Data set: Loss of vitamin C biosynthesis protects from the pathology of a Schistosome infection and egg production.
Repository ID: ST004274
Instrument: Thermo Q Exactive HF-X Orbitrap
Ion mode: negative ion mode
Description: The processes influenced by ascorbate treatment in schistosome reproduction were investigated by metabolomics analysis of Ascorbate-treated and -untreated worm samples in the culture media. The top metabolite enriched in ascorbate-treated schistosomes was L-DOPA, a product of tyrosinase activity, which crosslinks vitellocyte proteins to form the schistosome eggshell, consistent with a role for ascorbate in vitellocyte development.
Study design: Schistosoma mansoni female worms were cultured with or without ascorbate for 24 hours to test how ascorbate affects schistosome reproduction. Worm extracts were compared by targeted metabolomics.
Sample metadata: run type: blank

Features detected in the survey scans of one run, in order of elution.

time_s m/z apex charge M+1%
762 163.051 5.3e4 - -
764 278.929 5.8e4 - -
764 485.026 5.5e4 - -
765 94.993 2.9e5 - -
765 283.192 5.7e4 - -
766 156.991 1.6e6 - -
766 165.058 3.2e5 - -
766 165.015 3.0e5 - -
766 119.032 9.4e4 - -
766 96.977 5.8e4 - -
766 389.891 5.4e4 - -
766 282.252 5.0e4 - -
767 119.037 3.0e5 - -
767 251.947 5.5e4 - -
768 158.989 1.7e5 - -
768 174.955 1.3e5 - -
768 299.259 5.7e4 - -
769 154.947 4.7e5 - -
769 76.970 1.9e5 - -
769 139.015 5.4e4 - -
770 286.916 5.9e4 - -
770 220.887 5.4e4 - -
770 161.004 4.9e4 - -
772 156.991 1.5e6 - -
772 128.035 1.5e6 - -
772 255.159 9.9e4 - -
772 154.966 5.9e4 - -
772 168.050 5.6e4 - -
772 270.216 5.3e4 - -
773 116.972 2.0e5 - -
773 140.986 8.0e4 - -
773 254.961 6.8e4 - -
773 227.165 6.1e4 - -
773 72.009 5.9e4 - -
773 112.004 5.6e4 - -
773 490.840 5.1e4 - -
773 97.030 4.9e4 - -
774 352.105 5.1e4 - -
775 165.059 3.3e5 - -
775 141.048 7.4e4 - -
776 165.023 2.3e5 - -
776 118.969 7.0e4 - -
776 282.208 6.9e4 - -
777 77.040 6.3e4 - -
780 196.065 8.6e4 - -
780 178.973 5.5e4 - -
780 167.071 5.1e4 - -
781 283.029 7.0e4 - -
781 164.012 5.0e4 - -
781 154.015 4.9e4 - -
781 165.031 4.8e4 - -
782 77.040 7.5e4 - -
782 179.017 6.1e4 - -
782 233.924 5.5e4 - -
782 256.242 4.8e4 - -
783 93.035 1.5e5 - -
783 288.909 5.0e4 - -
783 137.987 4.9e4 - -
784 165.005 5.4e4 - -
786 137.004 1.2e6 - -
786 142.996 1.7e5 - -
786 174.829 6.2e4 - -
787 119.011 1.3e5 - -
787 140.986 7.9e4 - -
787 199.098 5.3e4 - -
787 200.961 5.0e4 - -
787 371.881 4.8e4 - -
788 484.880 4.8e4 - -
789 121.005 9.2e4 - -
789 194.856 7.5e4 - -
789 194.957 6.5e4 - -
789 272.895 6.1e4 - -
789 157.062 5.5e4 - -
790 196.976 9.1e4 - -
790 127.076 6.0e4 - -
790 286.974 5.4e4 - -
790 169.087 4.8e4 - -
791 194.910 1.3e5 - -
791 71.014 5.1e4 - -
792 156.991 1.7e6 - -
792 165.015 2.0e5 - -
792 130.957 4.7e4 - -
794 119.037 4.1e5 - -
794 283.255 7.0e4 - -
794 124.004 5.6e4 - -
795 132.030 5.8e4 - -
795 77.040 5.8e4 - -
795 534.887 5.5e4 - -
796 556.869 8.5e4 - -
796 283.257 6.6e4 - -
796 96.977 6.1e4 - -
796 141.013 5.8e4 - -
796 141.056 4.9e4 - -
798 73.029 2.9e5 - -
798 255.308 1.1e5 - -
798 157.994 9.1e4 - -
799 279.233 8.0e4 - -
801 255.227 1.0e5 - -
801 305.023 6.1e4 - -
801 174.829 6.0e4 - -
802 223.029 1.0e5 - -
802 392.918 8.2e4 - -
802 526.848 4.8e4 - -
804 164.980 3.9e5 - -
804 165.016 2.5e5 - -
804 98.967 9.4e4 - -
804 165.006 7.0e4 - -
804 165.033 6.6e4 - -
805 283.177 6.0e4 - -
805 283.354 5.7e4 - -
805 161.004 5.0e4 - -
806 157.006 1.1e5 - -
806 336.899 7.5e4 - -
808 94.994 2.9e5 - -
808 210.932 2.8e5 - -
808 174.829 7.3e4 - -
808 143.021 7.2e4 - -
809 165.059 3.8e5 - -
809 224.166 1.8e5 - -
809 179.059 5.2e4 - -
809 237.871 5.0e4 - -
809 360.932 4.8e4 - -
810 94.993 3.6e5 - -
810 203.023 1.0e5 - -
810 141.014 5.1e4 - -
811 165.015 2.7e5 - -
811 125.900 1.0e5 - -
812 232.925 2.0e5 - -
812 165.026 8.2e4 - -
812 141.019 6.9e4 - -
812 302.948 6.1e4 - -
812 225.169 5.7e4 - -
812 101.026 5.1e4 - -
813 185.155 7.2e4 - -
813 238.981 5.5e4 - -
813 179.017 5.4e4 - -
814 166.054 6.5e5 - -
814 550.861 6.3e4 - -
816 299.259 5.9e4 - -
816 164.072 5.5e4 - -
816 154.015 5.0e4 - -
816 248.058 4.9e4 - -
816 179.071 4.9e4 - -
817 165.022 2.9e5 - -
817 334.969 9.9e4 - -
817 246.057 5.6e4 - -
817 218.986 4.9e4 - -
818 137.004 1.6e6 - -
818 165.057 2.1e5 - -
818 172.830 1.6e5 - -
818 165.035 5.7e4 - -
819 165.016 1.8e5 - -
819 179.010 4.8e4 - -
820 165.015 2.2e5 - -
820 223.020 1.5e5 - -
820 534.887 5.3e4 - -
820 305.023 5.0e4 - -
820 123.020 4.9e4 - -
820 211.134 4.8e4 - -
821 474.866 7.7e4 - -
821 155.038 7.6e4 - -
821 300.883 5.0e4 - -
823 251.947 6.6e4 - -
823 88.042 6.3e4 - -
823 163.051 5.4e4 - -
823 172.832 5.0e4 - -
823 219.007 5.0e4 - -
824 150.002 6.4e4 - -
824 158.950 5.3e4 - -
825 408.899 1.6e5 - -
825 176.895 6.6e4 - -
825 432.899 5.6e4 - -
825 154.087 5.4e4 - -
826 119.011 1.3e5 - -
826 121.005 9.1e4 - -
826 140.986 8.2e4 - -
826 255.159 7.8e4 - -
826 283.257 7.2e4 - -
827 121.055 9.8e4 - -
827 174.829 7.1e4 - -
827 252.944 6.4e4 - -
827 155.038 6.3e4 - -
828 137.035 6.1e4 - -
830 238.892 5.9e5 - -
830 164.979 3.4e5 - -
830 178.972 5.9e4 - -
830 96.977 5.5e4 - -
830 100.004 5.3e4 - -
830 358.838 4.8e4 - -
831 156.991 1.8e6 - -
831 135.971 7.4e5 - -
831 165.015 2.7e5 - -
831 225.421 9.1e4 - -
831 77.040 8.6e4 - -
831 260.874 7.4e4 - -
831 178.970 5.7e4 - -
831 125.036 5.4e4 - -
832 172.970 3.9e5 - -
832 130.957 5.3e4 - -
832 154.998 4.9e4 - -
